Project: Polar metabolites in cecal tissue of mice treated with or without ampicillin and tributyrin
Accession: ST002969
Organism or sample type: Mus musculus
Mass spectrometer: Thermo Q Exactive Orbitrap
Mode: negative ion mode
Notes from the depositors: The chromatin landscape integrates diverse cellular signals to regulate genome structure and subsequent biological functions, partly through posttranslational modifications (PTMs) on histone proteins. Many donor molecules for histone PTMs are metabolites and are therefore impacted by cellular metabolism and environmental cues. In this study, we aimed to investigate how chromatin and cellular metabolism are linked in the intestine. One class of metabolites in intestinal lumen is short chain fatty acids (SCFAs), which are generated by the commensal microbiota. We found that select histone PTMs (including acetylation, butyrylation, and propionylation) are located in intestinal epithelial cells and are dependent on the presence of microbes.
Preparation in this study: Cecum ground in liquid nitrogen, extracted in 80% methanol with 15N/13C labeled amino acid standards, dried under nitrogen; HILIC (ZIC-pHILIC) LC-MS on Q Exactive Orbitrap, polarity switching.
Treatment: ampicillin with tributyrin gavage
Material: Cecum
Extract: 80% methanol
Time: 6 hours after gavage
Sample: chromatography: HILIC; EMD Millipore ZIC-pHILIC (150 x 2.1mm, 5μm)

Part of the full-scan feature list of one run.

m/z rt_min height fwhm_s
572.339 6.41 2.4e5 24
461.110 6.41 5.9e4 17
57.976 6.43 3.6e5 26
241.119 6.43 2.2e5 15
287.612 6.43 1.5e5 19
554.327 6.44 3.4e5 26
567.318 6.44 7.5e4 17
481.317 6.44 7.5e4 28
621.269 6.44 5.9e4 17
611.381 6.44 4.6e4 21
348.102 6.46 1.3e5 21
60.978 6.46 1.0e5 9
573.342 6.47 7.3e4 28
464.301 6.47 4.2e4 21
188.093 6.50 3.6e5 21
60.977 6.50 1.4e5 17
288.113 6.50 5.6e4 17
570.323 6.50 2.6e5 28
288.620 6.53 3.9e5 15
114.936 6.53 1.2e5 11
552.312 6.53 3.9e5 28
544.294 6.53 1.6e5 11
657.391 6.53 8.9e4 19
578.247 6.53 6.3e4 40
175.061 6.56 1.3e5 23
228.981 6.56 4.2e4 9
511.328 6.56 1.2e5 25
550.296 6.56 6.7e4 28
568.306 6.56 4.5e4 39
269.046 6.59 1.9e5 19
61.008 6.59 1.5e5 9
60.978 6.59 1.4e5 6
289.121 6.59 1.2e5 17
532.276 6.60 8.4e4 11
546.286 6.60 6.8e4 17
257.078 6.65 5.2e4 17
553.302 6.66 2.0e5 17
110.036 6.68 4.6e5 34
91.030 6.68 4.4e5 11
121.052 6.68 3.2e5 8
133.052 6.68 2.4e5 8
159.068 6.68 2.2e5 8
136.052 6.68 2.1e5 15
122.036 6.68 1.9e5 8
186.078 6.68 1.5e5 13
60.977 6.68 1.4e5 13
149.047 6.68 1.2e5 25
134.072 6.68 1.2e5 15
144.057 6.68 9.6e4 8
172.063 6.68 9.0e4 8
135.068 6.68 8.4e4 9
107.038 6.68 7.7e4 15
162.079 6.68 7.3e4 6
189.078 6.68 7.0e4 8
116.026 6.68 6.7e4 17
84.020 6.68 6.4e4 8
160.063 6.68 6.3e4 8
94.041 6.68 6.0e4 8
213.089 6.68 5.4e4 6
187.062 6.68 5.3e4 15
210.078 6.68 5.0e4 8
119.062 6.68 5.0e4 11
117.021 6.68 5.0e4 8
139.051 6.68 5.0e4 11
152.047 6.68 4.9e4 15
148.063 6.68 4.8e4 6
108.040 6.68 4.7e4 26
133.060 6.68 4.6e4 6
202.073 6.68 4.5e4 8
184.063 6.68 4.5e4 9
127.051 6.68 4.5e4 75
135.031 6.68 4.4e4 15
146.036 6.68 4.4e4 32
185.083 6.68 4.4e4 26
140.047 6.68 4.3e4 75
225.089 6.68 4.3e4 6
373.133 6.68 4.2e4 17
544.307 6.69 3.8e5 25
227.140 6.72 4.5e4 42
61.008 6.75 1.2e5 9
663.293 6.78 5.9e4 19
533.167 6.78 5.2e4 17
111.009 6.81 2.6e5 15
72.989 6.81 1.6e5 45
93.010 6.81 6.2e4 9
295.609 6.81 5.6e4 15
661.275 6.82 4.7e4 19
66.010 6.84 1.5e5 45
253.051 6.87 9.9e4 17
156.067 6.87 6.0e4 51
554.284 6.88 2.0e5 57
759.290 6.88 1.3e5 25
80.965 6.90 2.3e5 25
186.114 6.90 1.5e5 49
689.283 6.91 5.5e4 23
61.008 6.94 1.5e5 6
551.286 6.94 5.9e4 17
135.988 6.97 1.0e5 23
86.033 6.97 4.5e4 30
114.936 7.00 1.3e5 13
